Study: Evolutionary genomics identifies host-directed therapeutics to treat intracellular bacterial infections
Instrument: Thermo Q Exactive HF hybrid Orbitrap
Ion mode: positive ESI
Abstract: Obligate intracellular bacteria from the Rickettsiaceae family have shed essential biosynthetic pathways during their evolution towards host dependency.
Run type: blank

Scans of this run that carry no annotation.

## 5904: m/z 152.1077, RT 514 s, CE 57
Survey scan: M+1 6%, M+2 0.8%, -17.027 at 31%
60.0748 12
61.0811 8
87.0632 26
88.0695 81
89.0758 74
106.1023 8
107.0861 5
134.0749 16
135.0812 100
152.1076 12

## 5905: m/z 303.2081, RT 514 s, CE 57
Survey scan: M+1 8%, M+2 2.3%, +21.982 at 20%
88.0696 33
89.0758 18
104.8965 7
135.0813 53
152.1080 100
282.1672 7

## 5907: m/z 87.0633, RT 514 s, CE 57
59.0685 53
87.0633 100

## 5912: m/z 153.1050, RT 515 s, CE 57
60.0749 7
61.0782 8
62.0843 6
87.0634 11
88.0694 22
89.0723 73
90.0791 72
107.1058 8
108.0899 5
135.0790 21
136.0849 100

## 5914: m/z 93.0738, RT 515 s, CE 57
55.0898 50
58.4636 61
60.5093 46
93.0736 100

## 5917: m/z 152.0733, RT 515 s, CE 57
60.0748 9
61.0810 7
87.0632 28
88.0695 84
89.0758 79
106.1023 9
107.0864 6
134.0749 15
135.0812 100

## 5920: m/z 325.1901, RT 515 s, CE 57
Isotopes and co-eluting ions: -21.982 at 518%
52.9894 18
57.0871 21
152.1085 24
156.0792 41
174.0900 100
277.1101 21

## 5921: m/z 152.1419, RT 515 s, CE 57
59.0685 5
60.0747 14
61.0810 9
87.0632 31
88.0695 100
89.0758 90
106.1024 9
107.0863 5
134.0748 16
135.0812 100

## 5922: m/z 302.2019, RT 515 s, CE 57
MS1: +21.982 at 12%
76.3319 83
93.5644 97
96.1670 74
107.3729 67
107.9763 68
128.7237 73
281.9983 100

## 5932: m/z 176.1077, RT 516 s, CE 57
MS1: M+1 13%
60.0747 10
61.0809 13
75.0299 10
76.0360 8
88.0693 18
89.0758 100
135.0812 97

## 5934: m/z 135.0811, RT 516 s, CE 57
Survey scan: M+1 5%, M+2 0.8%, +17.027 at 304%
61.0810 9
88.0695 21
89.0758 100
90.0598 5
135.0812 31

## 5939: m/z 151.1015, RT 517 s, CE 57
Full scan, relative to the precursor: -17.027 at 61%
59.0685 11
60.0747 9
86.0570 15
87.0632 72
88.0695 100
105.0960 8
106.0800 4
133.0685 11
134.0749 92
151.1013 9

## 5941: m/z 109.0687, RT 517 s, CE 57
63.0634 100
91.0582 13
109.0687 4

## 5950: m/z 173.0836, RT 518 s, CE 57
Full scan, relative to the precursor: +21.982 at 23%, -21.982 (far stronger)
59.0685 46
60.0747 60
65.9893 46
74.0236 78
75.0301 96
90.9027 59
155.0724 100
156.0708 56

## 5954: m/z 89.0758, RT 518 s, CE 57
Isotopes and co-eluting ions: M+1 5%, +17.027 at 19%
61.0810 56
72.0445 10
89.0758 100

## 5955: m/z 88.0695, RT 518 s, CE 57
60.0748 52
70.0652 16
88.0693 100

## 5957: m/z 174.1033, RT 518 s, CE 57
59.0685 10
60.0747 67
61.0811 36
75.0300 100
76.0363 58
79.0914 7
81.0640 23
106.0801 11
107.0863 39
128.1313 6
156.0799 62
157.0630 40
157.0769 31
174.1036 38

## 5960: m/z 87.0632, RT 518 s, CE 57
59.0686 53
87.0633 100

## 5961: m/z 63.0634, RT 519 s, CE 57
63.0634 100

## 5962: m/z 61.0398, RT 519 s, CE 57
51.0110 3
56.3237 3
61.0398 100

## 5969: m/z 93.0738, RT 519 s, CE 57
57.9659 60
78.0122 61
78.0778 54
93.0735 100

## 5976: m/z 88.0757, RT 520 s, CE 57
60.0748 64
64.9286 5
70.0653 37
88.0758 100

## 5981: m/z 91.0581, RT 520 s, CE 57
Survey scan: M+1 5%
57.5882 11
61.7863 10
65.0388 27
91.0592 100

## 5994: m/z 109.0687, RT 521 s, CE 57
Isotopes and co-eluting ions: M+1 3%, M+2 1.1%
63.0634 100
91.0581 14
109.0687 5

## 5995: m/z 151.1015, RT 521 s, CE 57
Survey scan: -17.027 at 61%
59.0685 14
60.0747 10
86.0570 19
87.0633 74
88.0695 100
105.0960 8
106.0800 5
133.0684 9
134.0750 84
151.1014 7

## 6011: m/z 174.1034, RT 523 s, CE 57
59.0683 11
60.0747 66
61.0810 39
75.0300 100
76.0362 61
81.0640 21
107.0865 33
128.1308 22
156.0797 19
157.0771 33
174.1037 39

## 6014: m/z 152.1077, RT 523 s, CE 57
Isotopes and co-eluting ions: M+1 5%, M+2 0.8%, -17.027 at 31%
59.0685 5
60.0747 14
61.0810 9
87.0634 32
88.0696 100
89.0757 97
106.1019 7
107.0863 6
134.0748 15
135.0812 99
152.1075 10

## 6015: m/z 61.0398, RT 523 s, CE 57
56.4140 3
61.0398 100

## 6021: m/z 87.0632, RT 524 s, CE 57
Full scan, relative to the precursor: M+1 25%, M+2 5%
59.0685 51
87.0633 100

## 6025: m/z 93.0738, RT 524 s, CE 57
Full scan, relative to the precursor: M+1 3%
51.0342 43
73.0665 45
93.0735 100

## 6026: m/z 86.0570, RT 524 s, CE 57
58.0622 55
86.0568 100

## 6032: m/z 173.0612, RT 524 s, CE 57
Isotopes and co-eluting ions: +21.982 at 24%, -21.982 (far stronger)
98.9971 34
154.0025 26
155.0507 100
173.0613 43

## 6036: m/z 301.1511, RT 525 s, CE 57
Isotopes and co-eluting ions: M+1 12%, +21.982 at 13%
63.0341 35
151.0789 100
156.0333 34
200.8628 39

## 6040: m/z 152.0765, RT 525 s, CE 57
59.0655 7
59.0685 25
60.0718 22
60.0749 10
61.0810 9
86.0567 31
87.0604 76
88.0669 100
89.0758 76
105.0738 19
106.0772 70
106.1023 11
134.0727 78
135.0812 99

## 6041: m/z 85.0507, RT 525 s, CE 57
55.9020 5
57.0560 50
85.0507 100

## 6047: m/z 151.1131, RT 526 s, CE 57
58.0622 8
59.0685 24
85.0506 13
86.0569 77
87.0632 100
105.0738 48
133.0686 37

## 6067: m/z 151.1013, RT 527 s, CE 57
58.0622 10
59.0685 25
85.0506 13
86.0569 75
87.0633 100
105.0738 43
133.0687 32

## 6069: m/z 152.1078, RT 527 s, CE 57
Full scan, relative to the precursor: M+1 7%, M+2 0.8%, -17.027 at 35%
59.0684 12
60.0717 9
60.0747 10
86.0566 13
87.0606 27
87.0628 34
88.0691 75
89.0758 76
105.0739 8
106.0771 28
106.1022 9
134.0733 37
135.0812 100
152.1073 12

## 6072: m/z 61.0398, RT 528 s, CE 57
53.8641 3
56.6095 4
61.0398 100

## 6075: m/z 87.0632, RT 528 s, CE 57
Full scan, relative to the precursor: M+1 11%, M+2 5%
59.0685 58
87.0633 100

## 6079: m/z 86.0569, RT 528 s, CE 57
55.3230 4
58.0622 66
59.6649 4
78.6832 5
83.2691 5
86.0566 100

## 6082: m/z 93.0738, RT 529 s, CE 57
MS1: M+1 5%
55.5935 100
83.9772 88

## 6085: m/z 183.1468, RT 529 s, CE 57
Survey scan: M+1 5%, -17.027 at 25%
56.9424 38
72.9372 27
76.1029 39
77.1091 75
90.9476 14
113.9638 56
119.1084 9
120.1149 46
121.0987 7
122.1306 9
131.9745 20
141.9585 16
159.9689 13
166.1203 100

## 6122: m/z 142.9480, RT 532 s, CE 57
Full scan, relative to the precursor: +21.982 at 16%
55.1695 70
57.3106 84
68.5952 66
68.6173 70
76.6861 73
90.8075 80
104.1699 100
106.7721 86

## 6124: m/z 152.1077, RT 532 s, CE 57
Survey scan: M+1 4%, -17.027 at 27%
59.0685 4
60.0746 10
61.0809 7
87.0636 31
88.0697 90
89.0758 78
106.1020 8
107.0860 6
134.0747 19
135.0812 100
152.1075 12

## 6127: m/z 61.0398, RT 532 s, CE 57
50.9872 3
51.6564 2
52.6115 3
52.6357 2
52.9902 2
53.9231 2
54.1007 2
54.4194 2
55.4834 2
55.5441 2
56.8956 3
58.5512 2
58.6242 3
61.0398 100

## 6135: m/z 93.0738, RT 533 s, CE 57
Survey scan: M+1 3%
56.4371 78
93.0734 100

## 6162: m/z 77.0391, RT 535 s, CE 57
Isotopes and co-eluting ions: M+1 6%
50.0153 22
50.5002 9
51.0232 100
53.0387 24
73.0156 9
77.0384 36

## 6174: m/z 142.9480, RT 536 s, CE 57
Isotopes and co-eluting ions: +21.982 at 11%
51.2521 75
59.0297 84
87.6416 78
93.8236 83
95.0492 100
128.6691 89
134.7251 90

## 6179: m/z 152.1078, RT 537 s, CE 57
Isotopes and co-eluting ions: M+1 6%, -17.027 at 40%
59.0684 4
60.0747 8
61.0809 7
87.0636 29
88.0696 87
89.0758 76
106.1027 9
107.0861 8
134.0746 13
135.0813 100
152.1080 13

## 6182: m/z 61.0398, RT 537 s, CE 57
61.0398 100

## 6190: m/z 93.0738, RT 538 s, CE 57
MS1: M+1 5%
57.3931 60
63.0103 61
76.2379 67
93.0737 100

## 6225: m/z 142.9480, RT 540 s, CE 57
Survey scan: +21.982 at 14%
76.0712 95
81.0214 95
88.9132 100
132.1318 85

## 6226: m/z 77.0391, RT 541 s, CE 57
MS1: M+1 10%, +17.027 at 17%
50.0154 24
51.0232 100
53.0387 17
63.0147 10
77.0387 33

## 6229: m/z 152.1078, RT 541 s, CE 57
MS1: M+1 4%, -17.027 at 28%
59.0684 8
60.0748 9
61.0810 9
87.0635 29
88.0696 82
89.0758 78
106.1024 10
107.0862 6
134.0749 16
135.0812 100
152.1075 13

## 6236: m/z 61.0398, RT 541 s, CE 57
51.2755 3
61.0398 100

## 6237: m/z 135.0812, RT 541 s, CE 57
61.0809 6
73.0650 5
88.0695 18
89.0758 100
107.0487 5
135.0813 25

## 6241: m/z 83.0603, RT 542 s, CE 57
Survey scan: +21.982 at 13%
51.8965 5
83.0604 100

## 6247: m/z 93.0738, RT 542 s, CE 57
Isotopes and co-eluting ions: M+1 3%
73.4637 100

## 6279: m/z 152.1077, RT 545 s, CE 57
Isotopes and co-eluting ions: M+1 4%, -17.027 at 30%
58.0653 4
59.0685 5
60.0748 12
61.0810 8
87.0632 29
88.0696 88
89.0757 82
106.1024 8
107.0864 6
134.0744 14
135.0812 100
152.1075 10

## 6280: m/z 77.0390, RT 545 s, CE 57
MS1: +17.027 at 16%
50.0154 21
51.0231 100
53.0389 18
71.5843 7
77.0385 33

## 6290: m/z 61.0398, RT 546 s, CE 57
61.0398 100

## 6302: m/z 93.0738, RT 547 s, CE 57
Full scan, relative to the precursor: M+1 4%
84.6507 72
93.0740 100

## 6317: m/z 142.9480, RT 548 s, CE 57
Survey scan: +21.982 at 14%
63.5073 73
66.0479 74
66.7975 69
78.3169 77
91.7781 82
95.0491 100
110.0221 73

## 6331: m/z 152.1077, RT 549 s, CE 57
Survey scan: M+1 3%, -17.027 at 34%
58.0652 4
59.0685 7
59.0732 6
60.0747 10
61.0810 7
87.0633 27
88.0696 73
89.0758 75
106.1021 10
107.0862 8
134.0745 21
135.0812 100
152.1079 16

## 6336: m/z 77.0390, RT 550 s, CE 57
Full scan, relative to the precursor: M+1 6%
50.0153 24
51.0232 100
53.0388 14
58.7909 9
77.0387 30

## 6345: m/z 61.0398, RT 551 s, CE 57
56.0255 3
61.0398 100

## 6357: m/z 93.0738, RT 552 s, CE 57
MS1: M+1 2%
52.2528 69
56.5254 86
93.0742 100

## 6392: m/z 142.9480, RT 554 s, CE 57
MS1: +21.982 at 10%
50.3268 96
50.7760 95
52.8915 98
57.8982 95
75.1784 88
83.9852 100
97.0415 95
107.6598 95

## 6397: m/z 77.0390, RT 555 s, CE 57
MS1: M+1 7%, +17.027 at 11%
50.0152 25
51.0233 100
53.0389 18
77.0384 35

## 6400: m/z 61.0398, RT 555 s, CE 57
61.0398 100

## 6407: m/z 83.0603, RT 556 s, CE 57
63.6446 6
83.0604 100

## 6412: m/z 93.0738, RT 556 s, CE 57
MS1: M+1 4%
66.2846 76
69.4821 83
75.3606 84
93.0738 100

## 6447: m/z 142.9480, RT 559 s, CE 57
65.8671 62
67.4541 58
74.2820 62
95.0491 100
110.9800 57

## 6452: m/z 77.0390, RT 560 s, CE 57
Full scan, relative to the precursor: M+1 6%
50.0152 23
51.0231 100
53.0387 15
53.7116 7
77.0384 23

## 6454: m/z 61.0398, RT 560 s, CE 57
54.0301 2
61.0398 100

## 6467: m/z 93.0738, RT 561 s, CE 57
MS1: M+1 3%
59.2462 77
87.2697 92
93.0739 100

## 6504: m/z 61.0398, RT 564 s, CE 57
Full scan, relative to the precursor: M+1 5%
52.4970 3
55.4439 3
61.0398 100

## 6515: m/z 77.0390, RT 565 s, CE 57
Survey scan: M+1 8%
50.0154 26
51.0233 100
53.0388 21
54.0937 13
56.1148 12
60.9835 13
67.6969 13
68.7993 13
73.7128 13
77.0385 49

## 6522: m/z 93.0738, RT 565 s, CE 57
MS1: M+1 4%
52.4155 77
54.8842 85
61.2317 81
63.4512 100
93.0738 89

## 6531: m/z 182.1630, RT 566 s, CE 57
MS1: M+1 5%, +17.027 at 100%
60.0558 22
76.1029 6
77.1091 100
123.1147 16
137.1414 7
165.1369 5
182.1630 37

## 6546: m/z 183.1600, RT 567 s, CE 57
56.9424 5
60.0558 33
61.0529 6
61.0591 6
76.1029 5
77.1092 77
78.1124 100
113.9638 8
123.1145 9
124.1181 25
138.1458 9
166.1403 8

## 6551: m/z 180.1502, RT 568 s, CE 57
60.0558 27
75.0965 100
121.1019 21
135.1291 10
163.1239 7
180.1503 48

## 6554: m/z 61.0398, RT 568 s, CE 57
56.7687 3
61.0398 100

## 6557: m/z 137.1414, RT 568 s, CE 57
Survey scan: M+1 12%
61.0621 38
72.9033 11
77.1092 70
78.0932 100
98.9041 14
128.1731 12
137.1416 68

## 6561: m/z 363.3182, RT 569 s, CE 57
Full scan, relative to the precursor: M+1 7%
60.0557 18
77.1092 54
107.1356 5
123.1143 16
182.1627 100
313.0023 5
358.4406 5

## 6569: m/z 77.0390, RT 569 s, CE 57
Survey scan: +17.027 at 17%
50.0154 20
51.0232 100
53.0389 16
63.0438 8
64.6984 9
65.8037 9
77.0386 31

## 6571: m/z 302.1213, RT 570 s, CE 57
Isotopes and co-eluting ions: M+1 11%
77.1090 37
182.1637 36
186.1345 28
204.1452 100
222.2580 14

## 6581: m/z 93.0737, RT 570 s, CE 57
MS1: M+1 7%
65.3057 100
72.8824 97

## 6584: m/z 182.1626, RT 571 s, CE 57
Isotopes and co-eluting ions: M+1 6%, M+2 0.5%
60.0558 20
76.1027 7
77.1090 100
123.1144 15
137.1414 7
165.1363 5
182.1628 35

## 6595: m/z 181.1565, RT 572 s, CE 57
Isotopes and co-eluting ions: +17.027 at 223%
60.0558 30
75.0965 4
76.1028 100
122.1082 23
136.1349 10
164.1297 7
181.1566 56
